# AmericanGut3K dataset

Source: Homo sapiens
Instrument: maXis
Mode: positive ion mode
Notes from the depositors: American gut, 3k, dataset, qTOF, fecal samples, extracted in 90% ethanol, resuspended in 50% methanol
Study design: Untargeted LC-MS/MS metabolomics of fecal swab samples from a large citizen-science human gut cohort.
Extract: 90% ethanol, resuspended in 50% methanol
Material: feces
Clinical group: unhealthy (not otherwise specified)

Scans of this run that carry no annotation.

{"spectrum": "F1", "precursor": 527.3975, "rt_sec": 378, "mz": [89.059, 133.086, 227.201, 228.204, 509.368, 510.372, 527.398], "rel": [3, 4, 100, 15, 17, 5, 6]}

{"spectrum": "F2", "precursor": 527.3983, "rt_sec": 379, "mz": [89.060, 133.086, 177.114, 227.201, 228.204, 229.207, 509.368, 510.372, 527.397], "rel": [3, 4, 2, 100, 15, 2, 18, 5, 5]}

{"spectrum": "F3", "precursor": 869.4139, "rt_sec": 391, "mz": [133.101, 157.104, 187.143, 199.144, 223.153, 223.178, 225.161, 264.191, 265.151, 295.183, 307.246, 509.301, 567.340, 569.303, 627.364, 629.322, 646.391, 653.804, 669.380, 681.734, 749.373, 750.356, 750.398, 807.405, 808.422, 809.414, 810.405, 830.666, 865.540, 866.462, 866.579, 867.025, 867.433, 867.558, 867.605, 869.422], "rel": [11, 10, 4, 4, 5, 4, 5, 4, 4, 5, 12, 4, 7, 6, 5, 7, 7, 6, 5, 4, 4, 5, 5, 9, 5, 26, 15, 4, 8, 8, 4, 5, 32, 7, 4, 100]}

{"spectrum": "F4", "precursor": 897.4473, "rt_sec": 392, "mz": [87.046, 293.229, 477.300, 535.329, 537.320, 595.368, 597.346, 599.342, 612.368, 655.384, 656.369, 657.360, 658.364, 694.770, 714.379, 715.425, 717.303, 717.392, 718.381, 775.427, 777.404, 777.440, 778.412, 835.446, 836.454, 837.422, 838.425, 839.440, 875.357, 893.449, 893.553, 894.440, 894.587, 895.465, 895.566, 897.452], "rel": [3, 4, 6, 3, 9, 3, 12, 3, 3, 5, 3, 9, 3, 3, 3, 3, 4, 8, 5, 5, 6, 5, 4, 7, 3, 18, 5, 5, 3, 4, 13, 8, 5, 49, 5, 100]}

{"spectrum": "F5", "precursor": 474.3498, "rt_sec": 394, "mz": [79.075, 83.088, 85.061, 101.059, 101.093, 108.085, 117.091, 118.083, 135.113, 136.111, 146.113, 155.105, 159.112, 173.131, 174.124, 175.133, 177.167, 195.122, 197.142, 220.142, 233.145, 233.175, 233.227, 235.115, 295.232, 307.108, 309.277, 325.277, 329.216, 349.261, 363.175, 387.232, 395.282, 419.225, 420.247, 471.349], "rel": [6, 7, 7, 5, 6, 12, 100, 6, 5, 6, 12, 5, 12, 6, 6, 71, 9, 6, 5, 6, 6, 35, 14, 6, 6, 6, 6, 11, 6, 18, 15, 6, 6, 7, 5, 7]}

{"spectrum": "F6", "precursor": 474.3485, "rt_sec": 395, "mz": [81.069, 87.039, 97.100, 101.096, 103.073, 108.086, 110.101, 115.078, 117.091, 118.094, 135.121, 137.107, 146.118, 147.115, 164.149, 166.127, 169.914, 175.133, 177.157, 209.165, 231.210, 233.171, 233.224, 251.045, 279.238, 307.119, 325.275, 337.243, 349.278, 355.249, 363.162, 417.214, 419.237, 437.296, 440.378, 470.661], "rel": [6, 5, 5, 5, 4, 7, 4, 7, 100, 4, 4, 4, 4, 6, 5, 5, 5, 45, 6, 4, 4, 31, 13, 4, 4, 5, 5, 4, 4, 4, 8, 5, 7, 5, 5, 4]}

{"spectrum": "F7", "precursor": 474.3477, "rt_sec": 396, "mz": [77.058, 99.080, 117.090, 118.080, 121.105, 132.086, 137.105, 139.117, 146.111, 175.133, 177.160, 192.150, 204.151, 210.119, 221.144, 222.073, 227.204, 230.126, 231.889, 233.171, 234.227, 251.050, 251.184, 289.687, 291.221, 325.286, 337.228, 363.178, 367.262, 372.140, 373.219, 386.186, 397.291, 412.264, 419.227, 474.354], "rel": [8, 15, 100, 10, 7, 9, 17, 11, 20, 60, 7, 9, 10, 7, 15, 7, 8, 7, 8, 20, 7, 19, 10, 11, 8, 9, 7, 11, 8, 7, 17, 8, 7, 7, 14, 23]}

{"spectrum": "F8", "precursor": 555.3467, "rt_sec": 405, "mz": [89.058, 95.085, 133.088, 227.201, 228.204, 229.216, 249.134, 255.235, 256.233, 257.224, 493.300, 509.376, 552.852, 553.297, 553.333, 555.346], "rel": [4, 3, 5, 100, 16, 2, 2, 21, 4, 7, 3, 3, 3, 9, 10, 45]}

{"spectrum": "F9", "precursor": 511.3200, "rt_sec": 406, "mz": [85.102, 89.060, 117.093, 133.087, 133.955, 142.033, 149.131, 175.133, 177.113, 211.208, 212.954, 227.201, 228.158, 228.207, 229.199, 232.128, 235.970, 255.232, 256.234, 283.186, 315.244, 337.735, 381.273, 395.216, 465.360, 508.300, 508.440, 508.827, 509.287, 509.327, 511.319], "rel": [3, 23, 4, 16, 2, 3, 2, 5, 10, 3, 4, 77, 2, 10, 3, 3, 4, 100, 29, 3, 3, 4, 3, 3, 5, 4, 3, 3, 3, 3, 96]}

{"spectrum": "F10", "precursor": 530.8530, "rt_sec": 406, "mz": [89.058, 133.085, 144.074, 166.091, 177.113, 188.102, 210.111, 227.203, 228.212, 232.138, 255.233, 256.238, 283.203, 303.104, 325.297, 337.235, 359.704, 414.758, 417.743, 419.249, 456.455, 457.270, 458.280, 481.275, 491.815, 492.312, 522.840, 523.341, 523.840, 528.298, 529.301], "rel": [8, 19, 4, 6, 5, 4, 5, 6, 4, 5, 100, 22, 4, 10, 4, 5, 4, 4, 4, 4, 4, 8, 5, 4, 5, 4, 10, 4, 4, 5, 80]}

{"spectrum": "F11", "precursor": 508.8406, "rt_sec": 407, "mz": [89.061, 95.084, 102.067, 109.103, 133.086, 142.026, 166.091, 177.111, 188.105, 227.200, 228.205, 255.232, 256.234, 315.221, 447.270, 448.272, 465.346, 493.348, 500.326, 500.828, 506.315, 507.290, 508.834], "rel": [9, 3, 3, 2, 9, 2, 2, 5, 2, 100, 13, 94, 14, 2, 3, 4, 4, 2, 3, 4, 3, 12, 4]}

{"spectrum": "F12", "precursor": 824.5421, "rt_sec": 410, "mz": [255.230, 595.330, 820.594, 824.542], "rel": [2, 2, 2, 100]}

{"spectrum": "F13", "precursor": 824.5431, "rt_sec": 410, "mz": [255.232, 256.235, 595.332, 820.592, 824.543], "rel": [2, 2, 2, 2, 100]}

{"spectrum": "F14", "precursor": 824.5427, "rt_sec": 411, "mz": [255.234, 256.237, 595.332, 820.586, 824.543], "rel": [3, 2, 3, 2, 100]}

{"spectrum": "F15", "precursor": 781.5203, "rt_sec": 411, "mz": [779.513, 781.520], "rel": [100, 10]}

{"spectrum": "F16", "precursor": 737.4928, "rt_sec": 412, "mz": [735.487, 737.493], "rel": [100, 11]}

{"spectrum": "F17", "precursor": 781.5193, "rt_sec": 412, "mz": [779.513, 781.520], "rel": [100, 10]}

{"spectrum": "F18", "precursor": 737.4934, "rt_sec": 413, "mz": [735.487, 737.494], "rel": [100, 11]}

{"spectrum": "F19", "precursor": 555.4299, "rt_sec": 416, "mz": [89.060, 133.086, 255.232, 256.236, 537.400, 538.405, 555.429], "rel": [3, 3, 100, 17, 17, 5, 8]}

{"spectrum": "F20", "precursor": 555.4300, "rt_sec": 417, "mz": [89.059, 133.086, 255.232, 256.236, 257.239, 537.400, 538.402, 555.430], "rel": [2, 3, 100, 17, 2, 16, 5, 7]}

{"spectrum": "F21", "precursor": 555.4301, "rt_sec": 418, "mz": [89.060, 133.087, 255.232, 256.236, 257.238, 537.400, 538.403, 555.426], "rel": [2, 3, 100, 16, 2, 17, 6, 9]}

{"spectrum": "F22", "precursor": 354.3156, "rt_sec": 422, "mz": [75.025, 79.001, 95.015, 99.061, 103.060, 111.050, 113.087, 127.092, 131.072, 141.104, 142.118, 145.106, 147.084, 149.130, 178.132, 194.083, 251.246, 255.104, 257.231, 294.177, 295.281, 296.296, 313.292, 314.303, 331.240, 331.300, 332.299, 349.321, 354.319], "rel": [6, 5, 43, 5, 9, 7, 11, 6, 6, 7, 8, 4, 11, 7, 10, 5, 5, 4, 5, 6, 7, 6, 15, 7, 5, 100, 13, 13, 48]}

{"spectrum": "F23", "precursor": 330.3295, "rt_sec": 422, "mz": [85.102, 99.084, 113.023, 123.126, 139.113, 196.216, 227.199, 237.223, 283.154, 287.134, 306.907, 308.902, 310.306, 312.325, 313.336, 318.251, 322.241, 328.267], "rel": [57, 64, 47, 100, 51, 53, 60, 83, 64, 43, 36, 55, 91, 57, 55, 47, 60, 49]}

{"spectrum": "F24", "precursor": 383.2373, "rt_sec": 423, "mz": [87.045, 96.085, 100.076, 122.067, 123.119, 183.096, 223.147, 229.136, 291.202, 293.208, 321.236, 347.851, 360.091, 363.317, 381.255, 381.331, 383.239], "rel": [1, 2, 2, 3, 3, 2, 2, 2, 2, 2, 2, 2, 3, 2, 4, 5, 100]}

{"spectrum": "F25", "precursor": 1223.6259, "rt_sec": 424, "mz": [215.144, 227.178, 240.188, 265.192, 337.195, 365.261, 518.441, 549.465, 602.437, 683.424, 720.059, 829.476, 925.530, 985.565, 987.985, 1032.106, 1040.356, 1045.508, 1101.527, 1104.584, 1106.586, 1136.665, 1160.578, 1160.623, 1163.594, 1163.637, 1164.613, 1165.590, 1197.142, 1208.877, 1220.625, 1220.716, 1221.100, 1221.633, 1221.973, 1223.626], "rel": [8, 10, 13, 8, 9, 8, 8, 9, 9, 14, 9, 8, 11, 10, 8, 11, 9, 9, 10, 13, 8, 9, 9, 10, 12, 16, 14, 9, 11, 8, 13, 9, 10, 21, 8, 100]}

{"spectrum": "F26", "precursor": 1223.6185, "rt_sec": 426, "mz": [133.085, 135.119, 144.074, 151.107, 155.082, 177.105, 186.135, 187.113, 191.149, 199.144, 217.130, 278.134, 293.212, 326.220, 353.285, 601.420, 602.312, 654.513, 725.424, 743.458, 803.468, 874.474, 983.534, 984.554, 1043.549, 1050.075, 1069.504, 1103.546, 1104.563, 1145.135, 1161.556, 1163.612, 1165.620, 1167.603, 1219.658, 1223.617], "rel": [10, 12, 10, 8, 8, 11, 9, 9, 9, 8, 9, 8, 10, 9, 12, 11, 9, 10, 8, 14, 17, 15, 17, 10, 13, 11, 9, 9, 21, 9, 11, 16, 15, 12, 14, 100]}

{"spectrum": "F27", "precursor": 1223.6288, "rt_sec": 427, "mz": [87.045, 158.109, 164.067, 213.165, 219.117, 315.220, 357.918, 359.287, 483.048, 561.779, 624.409, 812.480, 863.477, 864.490, 899.485, 924.060, 948.007, 966.524, 1014.009, 1043.572, 1044.579, 1052.539, 1061.807, 1095.505, 1103.563, 1104.333, 1104.589, 1105.557, 1125.093, 1160.517, 1162.625, 1163.591, 1164.591, 1165.625, 1221.682, 1223.613], "rel": [5, 6, 6, 6, 5, 6, 7, 7, 5, 6, 8, 6, 6, 8, 6, 6, 5, 6, 6, 10, 11, 5, 6, 6, 9, 6, 12, 5, 6, 5, 11, 11, 7, 14, 8, 100]}

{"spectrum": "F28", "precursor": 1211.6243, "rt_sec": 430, "mz": [123.119, 183.118, 185.133, 194.981, 265.192, 273.276, 289.199, 291.227, 295.704, 407.824, 511.267, 543.786, 603.890, 731.458, 851.496, 852.481, 912.517, 913.017, 969.557, 971.551, 1030.609, 1031.486, 1031.573, 1033.608, 1091.573, 1092.567, 1149.616, 1151.606, 1152.613, 1153.596, 1207.582, 1207.667, 1208.617, 1209.543, 1209.646, 1211.622], "rel": [3, 6, 5, 3, 5, 3, 3, 4, 4, 3, 3, 3, 4, 5, 4, 4, 3, 3, 4, 6, 3, 5, 4, 4, 4, 8, 3, 9, 7, 3, 5, 4, 9, 4, 31, 100]}

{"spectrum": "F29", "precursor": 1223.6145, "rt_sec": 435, "mz": [133.095, 143.091, 157.099, 169.103, 175.142, 175.982, 199.153, 327.201, 339.217, 398.782, 437.238, 483.397, 656.410, 688.504, 739.403, 744.445, 747.935, 843.136, 863.482, 921.547, 924.526, 983.556, 984.509, 1043.549, 1044.560, 1061.661, 1103.502, 1103.566, 1104.584, 1123.831, 1163.604, 1164.604, 1165.619, 1167.860, 1220.728, 1223.619], "rel": [5, 4, 4, 8, 4, 5, 7, 4, 4, 6, 4, 5, 5, 4, 4, 4, 5, 4, 6, 5, 5, 6, 4, 5, 4, 5, 5, 9, 12, 5, 15, 10, 6, 5, 6, 100]}

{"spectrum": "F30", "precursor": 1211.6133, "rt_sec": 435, "mz": [136.095, 197.134, 237.159, 291.162, 378.227, 408.241, 469.270, 471.267, 517.216, 530.402, 551.802, 663.487, 836.542, 851.494, 852.537, 890.522, 911.512, 969.551, 972.533, 1029.549, 1031.564, 1032.575, 1047.595, 1089.597, 1091.569, 1092.580, 1093.617, 1149.609, 1150.621, 1151.612, 1152.609, 1153.631, 1207.589, 1208.718, 1209.633, 1211.620], "rel": [4, 5, 6, 4, 4, 4, 4, 4, 5, 4, 5, 4, 4, 6, 4, 4, 6, 5, 5, 5, 9, 4, 5, 6, 8, 6, 4, 7, 6, 15, 14, 4, 4, 8, 42, 100]}

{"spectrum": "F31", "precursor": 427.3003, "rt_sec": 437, "mz": [98.985, 119.089, 133.102, 135.079, 136.111, 139.150, 146.063, 166.088, 167.076, 169.123, 207.189, 219.059, 255.104, 271.241, 275.275, 311.296, 313.260, 315.101, 315.312, 319.324, 337.221, 338.699, 386.139, 409.288, 409.352, 410.139, 427.304], "rel": [9, 7, 6, 7, 6, 8, 6, 20, 4, 10, 13, 4, 7, 6, 6, 14, 5, 8, 6, 8, 4, 7, 6, 5, 8, 6, 100]}

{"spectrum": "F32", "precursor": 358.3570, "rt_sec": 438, "mz": [95.084, 119.063, 119.083, 136.083, 181.157, 216.190, 221.150, 233.153, 243.215, 296.294, 310.303, 312.310, 315.346, 335.323, 338.342, 340.354, 356.244, 356.287, 356.374], "rel": [24, 29, 26, 18, 21, 39, 16, 33, 29, 26, 29, 33, 16, 27, 100, 31, 23, 48, 33]}

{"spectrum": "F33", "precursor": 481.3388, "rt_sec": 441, "mz": [83.086, 87.043, 89.061, 95.030, 95.083, 102.068, 107.072, 120.083, 124.079, 125.129, 133.090, 135.117, 141.172, 155.098, 158.091, 175.093, 177.112, 199.128, 201.160, 208.131, 221.138, 261.159, 262.280, 265.170, 283.174, 283.263, 284.268, 285.263, 371.231, 470.830, 479.098, 479.264, 479.332], "rel": [4, 2, 17, 2, 3, 4, 3, 3, 2, 2, 8, 2, 2, 3, 2, 5, 22, 2, 2, 3, 6, 2, 3, 6, 4, 100, 22, 3, 3, 3, 2, 2, 11]}

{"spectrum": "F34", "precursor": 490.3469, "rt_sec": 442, "mz": [89.059, 95.086, 133.086, 146.094, 147.069, 166.090, 177.109, 188.101, 232.133, 237.228, 239.230, 255.234, 283.264, 284.268, 285.274, 333.189, 377.219, 414.278, 421.245, 487.338, 488.299, 488.387, 488.789], "rel": [6, 2, 5, 3, 4, 2, 8, 4, 4, 2, 2, 8, 100, 16, 4, 3, 3, 2, 2, 2, 12, 2, 3]}

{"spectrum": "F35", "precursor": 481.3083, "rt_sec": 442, "mz": [81.070, 87.043, 89.059, 95.084, 133.085, 155.101, 177.113, 221.140, 239.235, 283.264, 284.267, 285.267, 479.326, 481.308], "rel": [2, 2, 13, 2, 14, 2, 8, 1, 3, 67, 16, 2, 1, 100]}

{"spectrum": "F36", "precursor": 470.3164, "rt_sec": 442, "mz": [85.101, 89.059, 95.085, 97.066, 99.085, 122.064, 133.087, 141.927, 166.092, 177.122, 188.103, 232.135, 239.241, 240.248, 283.182, 283.264, 284.267, 285.207, 307.261, 334.192, 351.707, 353.240, 457.271, 467.322, 470.320], "rel": [3, 7, 4, 3, 2, 2, 12, 2, 7, 2, 2, 2, 7, 5, 3, 100, 26, 2, 2, 2, 3, 2, 4, 3, 21]}

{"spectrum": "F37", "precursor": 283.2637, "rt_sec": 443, "mz": [83.086, 84.087, 86.031, 97.100, 101.063, 105.069, 149.132, 222.234, 235.239, 242.285, 247.248, 252.904], "rel": [41, 31, 55, 83, 38, 47, 84, 36, 55, 100, 34, 33]}

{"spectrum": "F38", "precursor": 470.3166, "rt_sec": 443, "mz": [84.088, 85.098, 89.060, 95.088, 109.099, 123.112, 133.084, 144.075, 149.132, 166.091, 210.118, 232.133, 239.236, 254.132, 268.136, 283.263, 284.270, 285.270, 307.213, 351.205, 377.216, 385.079, 467.283, 470.318], "rel": [3, 4, 12, 7, 4, 2, 8, 9, 4, 4, 4, 3, 13, 2, 2, 100, 23, 6, 4, 4, 3, 2, 3, 18]}

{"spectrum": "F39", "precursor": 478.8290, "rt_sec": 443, "mz": [83.082, 87.044, 89.061, 95.082, 110.109, 124.081, 133.086, 163.120, 171.138, 177.114, 199.167, 219.129, 227.205, 239.239, 245.144, 254.139, 257.227, 283.263, 284.268, 285.271, 307.715, 413.251, 421.236, 476.179, 476.289], "rel": [6, 4, 20, 5, 3, 5, 7, 3, 7, 6, 4, 3, 5, 15, 3, 5, 5, 100, 16, 4, 3, 3, 3, 3, 3]}

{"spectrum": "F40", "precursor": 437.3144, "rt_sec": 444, "mz": [83.084, 85.103, 89.059, 95.082, 98.984, 107.069, 116.998, 125.130, 133.087, 177.112, 218.096, 219.127, 221.137, 280.982, 283.265, 284.267, 309.201, 325.102, 344.186, 391.181, 417.338, 435.262, 435.314], "rel": [3, 5, 10, 4, 36, 2, 3, 2, 28, 15, 4, 3, 2, 3, 100, 10, 2, 2, 2, 3, 3, 4, 7]}
